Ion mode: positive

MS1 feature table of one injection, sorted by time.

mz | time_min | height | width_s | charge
298.570 | 1.87 | 4.1e1 | 3 | -
643.168 | 1.87 | 2.6e1 | 3 | -
379.047 | 1.87 | 2.2e1 | 3 | -
409.097 | 1.87 | 1.9e1 | 5 | -
275.571 | 1.88 | 3.0e1 | 3 | -
219.143 | 1.88 | 2.9e1 | 5 | -
308.580 | 1.88 | 2.8e1 | 5 | -
269.566 | 1.88 | 1.9e1 | 4 | -
152.059 | 1.89 | 3.9e1 | 4 | -
221.096 | 1.89 | 2.8e1 | 3 | -
259.049 | 1.89 | 2.4e1 | 3 | -
449.229 | 1.89 | 1.4e1 | 6 | -
241.160 | 1.89 | 5.3e1 | 13 | -
219.054 | 1.89 | 1.7e1 | 4 | -
381.092 | 1.90 | 1.5e1 | 2 | -
189.130 | 1.91 | 4.1e1 | 3 | -
142.055 | 1.91 | 3.8e1 | 3 | -
188.059 | 1.91 | 2.2e1 | 3 | -
159.033 | 1.91 | 1.8e1 | 10 | -
128.956 | 1.92 | 2.7e1 | 5 | -
205.038 | 1.93 | 3.8e1 | 3 | -
169.018 | 1.93 | 3.3e1 | 5 | -
130.973 | 1.93 | 2.6e1 | 11 | -
462.256 | 1.94 | 1.7e1 | 4 | -
780.316 | 1.94 | 1.9e1 | 2 | -
133.109 | 1.95 | 5.4e1 | 4 | -
260.169 | 1.96 | 5.0e1 | 3 | -
206.102 | 1.98 | 1.4e1 | 4 | -
128.952 | 1.99 | 3.2e1 | 5 | -
141.963 | 2.00 | 4.8e1 | 17 | -
116.074 | 2.02 | 3.4e1 | 6 | -
258.149 | 2.03 | 3.2e1 | 4 | -
111.025 | 2.05 | 1.9e1 | 5 | -
186.082 | 2.07 | 2.7e1 | 4 | -
143.122 | 2.09 | 1.9e1 | 3 | -
130.973 | 2.10 | 4.5e1 | 5 | -
260.167 | 2.10 | 1.5e1 | 6 | -
141.966 | 2.11 | 4.4e1 | 6 | -
191.958 | 2.11 | 1.4e1 | 3 | -
166.090 | 2.12 | 1.3e1 | 9 | -
